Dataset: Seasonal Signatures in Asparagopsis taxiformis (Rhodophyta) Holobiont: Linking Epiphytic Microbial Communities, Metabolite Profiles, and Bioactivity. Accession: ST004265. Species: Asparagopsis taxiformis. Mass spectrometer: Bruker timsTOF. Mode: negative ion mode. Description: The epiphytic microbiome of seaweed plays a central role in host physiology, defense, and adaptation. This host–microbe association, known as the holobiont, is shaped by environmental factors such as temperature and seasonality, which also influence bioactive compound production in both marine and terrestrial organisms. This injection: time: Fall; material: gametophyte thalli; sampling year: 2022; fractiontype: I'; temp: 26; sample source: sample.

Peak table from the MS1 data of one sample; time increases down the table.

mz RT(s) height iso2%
143.916 14 1.4e3 -
306.898 20 1.2e3 -
243.099 29 2.6e3 -
426.043 33 2.7e3 -
321.069 33 2.6e3 -
160.977 37 2.4e3 -
234.976 37 2.0e3 -
202.836 39 2.7e3 -
360.977 39 2.4e3 -
146.906 39 1.5e3 -
180.842 40 2.6e3 -
178.844 42 2.2e3 -
142.917 43 2.6e3 -
168.947 46 2.3e3 -
194.963 47 2.0e3 -
170.944 47 1.7e3 -
718.315 52 1.7e3 -
194.906 67 1.6e3 -
255.233 71 1.4e3 -
219.007 73 1.4e3 -
718.316 83 1.3e3 -
148.962 86 2.3e3 -
100.973 89 1.2e3 -
322.863 97 1.8e3 -
280.905 102 1.5e3 -
718.315 107 1.3e3 -
255.233 108 1.6e3 -
346.877 113 1.0e3 -
256.891 116 2.4e3 -
116.951 120 1.8e3 -
346.878 130 1.3e3 -
235.906 132 1.3e3 -
234.977 137 1.2e3 -
134.923 147 1.7e3 -
255.233 150 1.5e3 -
100.973 150 1.4e3 -
346.878 158 1.3e3 -
235.905 159 1.5e3 -
132.982 159 1.2e3 -
262.907 167 1.7e3 -
246.930 176 1.3e3 -
198.954 183 1.4e3 -
256.891 187 1.5e3 -
388.835 191 1.8e3 -
134.923 192 1.5e3 -
116.951 193 1.3e3 -
144.975 196 1.5e3 -
350.870 210 1.5e3 -
264.926 215 1.8e3 -
255.233 217 1.5e3 -
235.905 225 2.1e3 -
308.885 225 1.8e3 -
428.827 225 1.4e3 -
195.906 227 1.5e3 -
140.966 228 1.3e3 -
134.924 232 1.6e3 -
116.951 238 1.5e3 -
346.847 242 1.4e3 -
198.954 247 1.2e3 -
322.864 249 1.7e3 -
308.884 249 1.4e3 -
306.898 251 2.3e3 -
195.906 251 2.0e3 -
246.930 251 1.9e3 -
262.908 252 1.9e3 -
428.828 252 1.0e3 -
361.866 253 1.2e3 -
255.233 255 1.5e3 -
244.906 255 1.5e3 -
291.897 255 1.3e3 -
114.934 256 1.3e3 -
140.966 257 1.4e3 -
451.329 261 1.3e3 -
172.843 261 1.2e3 -
364.874 262 1.1e3 -
500.815 264 2.0e3 -
291.896 268 1.8e3 -
346.848 268 1.5e3 -
361.868 268 1.4e3 -
510.587 271 1.6e3 -
134.924 271 1.4e3 -
156.943 272 2.6e3 -
508.589 272 1.4e3 -
204.971 275 1.8e3 -
116.951 276 1.6e3 -
310.935 276 1.3e3 -
364.874 282 1.3e3 -
144.965 292 1.7e3 -
204.971 293 1.2e3 -
416.842 296 1.6e3 -
506.833 298 1.2e3 -
166.958 298 1.2e3 -
146.949 299 2.5e3 -
412.726 299 2.0e3 -
414.724 299 1.7e3 -
329.234 305 2.3e3 -
299.045 306 2.4e3 -
504.662 309 2.9e3 -
116.951 314 1.1e3 -
407.017 315 1.3e3 -
339.003 318 1.3e3 -
462.271 322 1.8e3 -
718.315 322 1.6e3 -
448.645 323 2.7e3 -
450.642 323 2.4e3 -
446.647 323 2.1e3 -
166.958 323 1.3e3 -
301.053 324 2.4e3 -
480.174 325 2.5e3 -
241.075 325 2.2e3 -
377.158 329 1.9e3 -
329.234 332 1.2e3 -
204.971 336 1.3e3 -
376.908 337 1.2e3 -
718.315 338 1.6e3 -
201.026 339 1.5e3 -
144.965 339 1.5e3 -
488.599 340 1.9e3 -
333.208 340 1.6e3 -
291.896 340 1.6e3 -
542.579 345 2.6e3 -
538.583 345 2.6e3 -
227.166 346 1.3e3 -
434.845 347 2.3e3 -
204.913 348 2.8e3 -
456.835 348 1.4e3 -
344.878 348 1.3e3 -
364.875 348 1.2e3 -
138.911 348 1.2e3 -
262.908 351 1.6e3 -
246.943 351 1.4e3 -
465.174 352 1.8e3 -
184.968 352 1.4e3 -
352.864 353 1.5e3 -
270.943 353 1.5e3 -
376.907 357 1.5e3 -
416.842 358 2.1e3 -
204.971 358 1.4e3 -
144.976 359 2.6e3 -
559.143 359 1.8e3 -
195.906 360 1.1e3 -
500.816 361 1.6e3 -
255.161 363 2.2e3 -
269.122 363 1.9e3 -
166.958 363 1.6e3 -
246.942 364 1.1e3 -
506.833 365 2.1e3 -
244.906 366 2.5e3 -
209.155 367 2.9e3 -
211.170 368 2.9e3 -
521.204 369 2.5e3 -
299.164 369 2.5e3 -
377.107 369 1.7e3 -
204.971 369 1.3e3 -
569.264 371 1.5e3 -
310.936 371 1.4e3 -
376.907 371 1.2e3 -
576.499 374 3.0e3 -
322.740 374 1.9e3 -
718.315 374 1.2e3 -
241.217 375 1.3e3 -
328.169 376 2.2e3 -
244.875 376 1.7e3 -
456.835 376 1.5e3 -
310.878 378 2.6e3 -
114.934 378 1.9e3 -
246.899 380 1.3e3 -
239.060 381 2.9e3 -
178.903 381 1.1e3 -
350.871 383 2.6e3 -
246.943 383 1.4e3 -
138.911 385 1.5e3 -
387.255 389 1.7e3 -
607.163 390 2.8e3 -
605.165 390 2.5e3 -
597.237 391 3.0e3 -
619.218 391 2.5e3 -
631.280 393 2.5e3 -
783.144 393 1.5e3 -
717.175 394 3.0e3 -
271.228 394 2.0e3 -
745.177 396 2.3e3 -
525.284 396 2.1e3 -
667.172 396 1.9e3 -
655.199 396 1.9e3 -
671.167 396 1.9e3 -
647.208 396 1.7e3 -
585.212 397 2.6e3 -
587.194 397 2.2e3 -
605.194 397 1.6e3 -
299.045 398 2.9e3 -
565.206 398 2.5e3 -
629.178 398 2.3e3 -
607.196 398 2.1e3 -
385.166 400 2.8e3 -
350.234 400 2.6e3 -
653.220 400 1.9e3 -
685.227 404 2.9e3 -
339.038 404 2.6e3 -
653.196 405 2.9e3 -
